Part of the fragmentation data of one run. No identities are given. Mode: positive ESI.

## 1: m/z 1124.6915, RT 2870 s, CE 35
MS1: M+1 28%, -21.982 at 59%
pico 994.553 intens. 69, pico 995.584 intens. 65, pico 1038.672 intens. 46, pico 1065.606 intens. 840, pico 1066.603 intens. 999, pico 1096.619 intens. 44, pico 1105.621 intens. 193, pico 1106.601 intens. 253

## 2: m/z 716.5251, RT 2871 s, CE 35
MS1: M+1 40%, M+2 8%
pico 575.440 intens. 999

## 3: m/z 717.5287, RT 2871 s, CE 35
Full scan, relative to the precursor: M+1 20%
pico 576.371 intens. 999

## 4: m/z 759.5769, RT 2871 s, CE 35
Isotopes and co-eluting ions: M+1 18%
pico 282.035 intens. 135, pico 444.388 intens. 140, pico 478.308 intens. 404, pico 479.428 intens. 365, pico 496.306 intens. 999, pico 497.091 intens. 174, pico 503.274 intens. 167, pico 504.130 intens. 166, pico 575.472 intens. 322, pico 716.238 intens. 246

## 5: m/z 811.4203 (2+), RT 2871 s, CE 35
pico 666.141 intens. 93, pico 680.269 intens. 392, pico 681.049 intens. 131, pico 722.902 intens. 132, pico 736.381 intens. 159, pico 737.040 intens. 999, pico 788.497 intens. 195, pico 793.686 intens. 96, pico 1164.667 intens. 79, pico 1165.573 intens. 145

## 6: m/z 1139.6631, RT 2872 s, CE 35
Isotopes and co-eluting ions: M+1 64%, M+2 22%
pico 1010.492 intens. 40, pico 1081.566 intens. 999, pico 1082.522 intens. 42, pico 1121.568 intens. 417

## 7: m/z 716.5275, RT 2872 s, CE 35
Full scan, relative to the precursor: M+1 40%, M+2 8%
pico 575.408 intens. 999

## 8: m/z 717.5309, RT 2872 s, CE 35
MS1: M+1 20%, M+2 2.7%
pico 576.385 intens. 999

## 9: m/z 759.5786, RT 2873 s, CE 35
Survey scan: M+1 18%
pico 332.940 intens. 437, pico 471.378 intens. 601, pico 478.275 intens. 448, pico 496.377 intens. 601, pico 497.423 intens. 327, pico 502.427 intens. 781, pico 575.453 intens. 390, pico 628.957 intens. 328, pico 716.199 intens. 999, pico 740.646 intens. 714

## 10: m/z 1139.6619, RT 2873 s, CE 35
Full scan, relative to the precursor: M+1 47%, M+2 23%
pico 1010.519 intens. 40, pico 1081.520 intens. 999, pico 1121.578 intens. 373

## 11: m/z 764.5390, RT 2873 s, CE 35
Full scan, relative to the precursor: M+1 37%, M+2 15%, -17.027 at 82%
pico 335.175 intens. 174, pico 502.460 intens. 190, pico 567.433 intens. 259, pico 585.558 intens. 999, pico 630.326 intens. 168, pico 727.125 intens. 116, pico 728.389 intens. 317, pico 729.329 intens. 280, pico 745.732 intens. 219, pico 746.341 intens. 543

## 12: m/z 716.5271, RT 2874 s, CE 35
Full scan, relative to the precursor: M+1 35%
pico 575.443 intens. 999

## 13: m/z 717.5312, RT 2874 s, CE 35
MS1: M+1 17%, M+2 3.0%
pico 575.579 intens. 139, pico 576.455 intens. 999

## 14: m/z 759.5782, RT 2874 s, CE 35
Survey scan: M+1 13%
pico 469.304 intens. 658, pico 496.411 intens. 648, pico 497.231 intens. 481, pico 499.388 intens. 386, pico 502.327 intens. 999, pico 503.348 intens. 910, pico 553.294 intens. 527, pico 575.052 intens. 770, pico 593.556 intens. 417, pico 716.402 intens. 620

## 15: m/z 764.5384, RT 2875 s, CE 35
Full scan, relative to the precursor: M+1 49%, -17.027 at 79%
pico 497.334 intens. 150, pico 502.396 intens. 200, pico 567.499 intens. 168, pico 575.412 intens. 183, pico 585.461 intens. 999, pico 605.339 intens. 200, pico 648.203 intens. 129, pico 710.369 intens. 186, pico 728.274 intens. 474, pico 746.176 intens. 586

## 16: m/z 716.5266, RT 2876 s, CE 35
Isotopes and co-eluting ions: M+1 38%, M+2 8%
pico 575.413 intens. 999

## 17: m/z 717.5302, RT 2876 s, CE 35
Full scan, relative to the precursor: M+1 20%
pico 575.569 intens. 134, pico 576.443 intens. 999

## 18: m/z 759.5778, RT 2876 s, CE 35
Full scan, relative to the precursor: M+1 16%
pico 287.151 intens. 330, pico 301.929 intens. 276, pico 478.469 intens. 468, pico 496.445 intens. 898, pico 497.389 intens. 684, pico 502.483 intens. 999, pico 503.463 intens. 658, pico 575.436 intens. 844, pico 576.661 intens. 242, pico 716.291 intens. 542

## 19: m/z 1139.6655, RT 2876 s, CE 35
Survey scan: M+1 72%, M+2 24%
pico 1010.527 intens. 41, pico 1081.580 intens. 999, pico 1121.575 intens. 373

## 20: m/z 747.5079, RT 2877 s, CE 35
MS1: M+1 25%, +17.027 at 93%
pico 547.795 intens. 97, pico 585.457 intens. 545, pico 642.066 intens. 87, pico 651.366 intens. 83, pico 669.574 intens. 85, pico 672.904 intens. 79, pico 693.392 intens. 157, pico 711.006 intens. 80, pico 729.237 intens. 281, pico 730.290 intens. 999

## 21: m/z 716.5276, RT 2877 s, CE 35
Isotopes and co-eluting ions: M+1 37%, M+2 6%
pico 575.402 intens. 999

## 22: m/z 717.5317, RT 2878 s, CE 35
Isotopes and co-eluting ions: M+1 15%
pico 575.712 intens. 183, pico 576.493 intens. 999

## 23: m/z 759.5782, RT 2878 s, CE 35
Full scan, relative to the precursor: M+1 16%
pico 305.280 intens. 290, pico 335.323 intens. 325, pico 479.457 intens. 366, pico 490.482 intens. 262, pico 496.432 intens. 867, pico 502.305 intens. 999, pico 503.297 intens. 760, pico 521.295 intens. 271, pico 575.318 intens. 585, pico 576.727 intens. 426

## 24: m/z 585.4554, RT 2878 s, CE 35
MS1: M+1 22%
pico 309.367 intens. 63, pico 461.415 intens. 87, pico 475.423 intens. 201, pico 487.403 intens. 72, pico 493.385 intens. 459, pico 501.433 intens. 79, pico 511.445 intens. 196, pico 515.385 intens. 78, pico 529.424 intens. 68, pico 567.446 intens. 999

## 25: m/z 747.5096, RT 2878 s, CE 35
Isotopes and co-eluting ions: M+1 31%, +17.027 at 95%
pico 264.972 intens. 92, pico 521.318 intens. 96, pico 575.490 intens. 93, pico 585.639 intens. 477, pico 600.777 intens. 90, pico 613.944 intens. 116, pico 631.626 intens. 130, pico 711.428 intens. 149, pico 729.351 intens. 443, pico 730.272 intens. 999

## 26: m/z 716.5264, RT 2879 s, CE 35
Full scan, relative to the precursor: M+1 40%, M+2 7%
pico 575.451 intens. 999

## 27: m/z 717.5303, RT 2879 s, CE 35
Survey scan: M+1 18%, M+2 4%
pico 575.598 intens. 134, pico 576.437 intens. 999

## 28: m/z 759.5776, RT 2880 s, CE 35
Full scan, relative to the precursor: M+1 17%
pico 429.119 intens. 340, pico 436.301 intens. 274, pico 469.428 intens. 287, pico 478.285 intens. 785, pico 479.261 intens. 381, pico 496.382 intens. 963, pico 502.497 intens. 999, pico 523.082 intens. 353, pico 575.526 intens. 441, pico 741.449 intens. 290

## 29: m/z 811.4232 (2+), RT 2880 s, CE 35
pico 666.136 intens. 96, pico 680.203 intens. 322, pico 681.016 intens. 123, pico 722.842 intens. 85, pico 736.909 intens. 999, pico 788.491 intens. 190, pico 793.659 intens. 84, pico 1066.411 intens. 67, pico 1164.515 intens. 75, pico 1165.513 intens. 159

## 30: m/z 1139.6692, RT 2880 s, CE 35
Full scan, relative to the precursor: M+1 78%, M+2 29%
pico 1010.439 intens. 50, pico 1081.526 intens. 999, pico 1121.591 intens. 373

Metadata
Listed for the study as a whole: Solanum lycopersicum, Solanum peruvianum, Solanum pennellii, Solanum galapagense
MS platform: LTQ-FT (Thermo Fisher Scientific)
Sample: tissue: fruit; organism: Solanum habrochaites; cultivar: LA1777
Title: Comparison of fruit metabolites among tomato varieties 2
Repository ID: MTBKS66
